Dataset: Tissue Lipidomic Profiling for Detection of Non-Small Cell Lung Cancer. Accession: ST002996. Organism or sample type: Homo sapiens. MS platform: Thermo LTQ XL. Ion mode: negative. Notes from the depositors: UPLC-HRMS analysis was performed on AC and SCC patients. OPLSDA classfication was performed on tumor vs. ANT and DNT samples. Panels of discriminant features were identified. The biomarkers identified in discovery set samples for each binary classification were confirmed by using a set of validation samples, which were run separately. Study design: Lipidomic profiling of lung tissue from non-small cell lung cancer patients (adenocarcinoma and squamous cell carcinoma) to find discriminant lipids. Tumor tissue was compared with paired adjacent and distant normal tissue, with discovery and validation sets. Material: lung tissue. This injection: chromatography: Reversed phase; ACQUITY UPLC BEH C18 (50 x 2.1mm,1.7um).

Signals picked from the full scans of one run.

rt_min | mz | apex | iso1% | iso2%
0.17 | 138.0181 | 6.0e4 | - | -
0.23 | 136.0137 | 8.1e4 | - | -
0.28 | 115.9191 | 1.5e5 | - | -
0.28 | 260.9734 | 6.2e4 | - | -
0.32 | 125.8988 | 5.5e4 | - | -
0.34 | 116.9269 | 1.2e5 | - | -
0.34 | 212.9098 | 9.2e4 | - | -
0.34 | 144.9220 | 9.1e4 | - | -
0.34 | 116.9193 | 4.5e4 | - | -
0.34 | 162.8920 | 4.0e4 | - | -
0.34 | 100.9320 | 3.7e4 | - | -
0.34 | 132.9219 | 3.5e4 | - | -
0.40 | 293.1752 | 2.8e5 | - | -
0.46 | 187.1075 | 5.2e5 | - | -
0.46 | 544.1167 | 4.8e5 | - | -
0.46 | 383.1136 | 3.5e5 | - | -
0.46 | 703.1889 | 3.3e5 | - | -
0.46 | 274.1403 | 2.2e5 | - | -
0.48 | 314.8608 | 4.8e5 | - | -
0.48 | 239.1140 | 4.7e5 | - | -
0.48 | 293.9734 | 4.6e5 | - | -
0.48 | 371.8150 | 4.5e5 | - | -
0.48 | 191.0185 | 4.3e5 | - | -
0.48 | 288.7686 | 4.2e5 | - | -
0.48 | 275.9566 | 4.0e5 | - | -
0.48 | 224.8182 | 3.5e5 | - | -
0.48 | 359.8353 | 3.3e5 | - | -
0.48 | 112.9872 | 3.2e5 | - | -
0.48 | 617.1536 | 3.0e5 | - | -
0.48 | 200.0553 | 2.4e5 | - | -
0.51 | 243.9569 | 5.0e5 | - | -
0.51 | 301.9154 | 4.5e5 | - | -
0.51 | 357.8769 | 4.1e5 | - | -
0.51 | 355.8414 | 4.0e5 | - | -
0.51 | 165.9941 | 3.8e5 | - | -
0.51 | 315.8923 | 3.3e5 | - | -
0.51 | 341.9028 | 3.2e5 | - | -
0.51 | 317.9401 | 2.9e5 | - | -
0.51 | 373.8508 | 2.8e5 | - | -
0.51 | 313.8567 | 2.6e5 | - | -
0.51 | 260.9777 | 2.5e5 | - | -
0.51 | 269.9289 | 2.5e5 | - | -
0.51 | 268.0698 | 2.3e5 | - | -
0.51 | 117.0072 | 2.2e5 | - | -
0.51 | 402.1489 | 2.0e5 | - | -
0.51 | 117.0177 | 2.0e5 | - | -
0.51 | 364.8768 | 2.0e5 | - | -
0.54 | 207.0499 | 5.2e5 | - | -
0.54 | 315.0239 | 5.1e5 | - | -
0.54 | 643.2913 | 4.9e5 | - | -
0.54 | 116.0701 | 4.8e5 | - | -
0.54 | 343.9001 | 4.6e5 | - | -
0.54 | 275.0880 | 4.6e5 | - | -
0.54 | 300.7482 | 4.5e5 | - | -
0.54 | 130.0494 | 4.5e5 | - | -
0.54 | 113.0228 | 4.4e5 | - | -
0.54 | 351.9319 | 4.1e5 | - | -
0.54 | 299.8793 | 4.1e5 | - | -
0.54 | 526.1063 | 3.9e5 | - | -
0.54 | 212.0198 | 3.7e5 | - | -
0.54 | 196.9457 | 3.6e5 | - | -
0.54 | 191.9668 | 3.2e5 | - | -
0.54 | 288.9216 | 3.2e5 | - | -
0.54 | 330.9970 | 3.1e5 | - | -
0.54 | 298.7510 | 2.8e5 | - | -
0.54 | 239.9239 | 2.7e5 | - | -
0.54 | 400.9084 | 2.5e5 | - | -
0.54 | 380.8510 | 2.5e5 | - | -
0.54 | 208.0604 | 2.4e5 | - | -
0.54 | 381.8437 | 2.4e5 | - | -
0.54 | 284.0179 | 2.3e5 | - | -
0.54 | 227.1391 | 2.3e5 | - | -
0.54 | 431.7702 | 2.2e5 | - | -
0.54 | 188.0195 | 2.2e5 | - | -
0.54 | 209.0800 | 2.0e5 | - | -
0.54 | 108.0108 | 1.7e5 | - | -
0.54 | 415.8353 | 1.6e5 | - | -
0.57 | 386.2191 | 4.8e5 | - | -
0.57 | 186.0371 | 4.7e5 | - | -
0.57 | 359.8740 | 4.7e5 | - | -
0.57 | 289.0672 | 4.6e5 | - | -
0.57 | 369.1546 | 4.6e5 | - | -
0.57 | 250.9478 | 4.4e5 | - | -
0.57 | 187.9898 | 4.3e5 | - | -
0.57 | 221.9985 | 4.3e5 | - | -
0.57 | 105.0177 | 4.1e5 | - | -
0.57 | 101.0228 | 3.6e5 | - | -
0.57 | 162.9555 | 3.6e5 | - | -
0.57 | 230.0636 | 3.4e5 | - | -
0.57 | 521.1795 | 3.4e5 | - | -
0.57 | 359.1240 | 3.3e5 | - | -
0.57 | 271.1029 | 3.2e5 | - | -
0.57 | 238.0244 | 3.2e5 | - | -
0.57 | 216.0478 | 3.2e5 | - | -
0.57 | 375.8093 | 3.2e5 | - | -
0.57 | 292.9862 | 3.2e5 | - | -
0.57 | 163.9896 | 3.1e5 | - | -
0.57 | 296.0857 | 3.1e5 | - | -
0.57 | 374.9056 | 3.1e5 | - | -
0.57 | 297.0697 | 2.9e5 | - | -
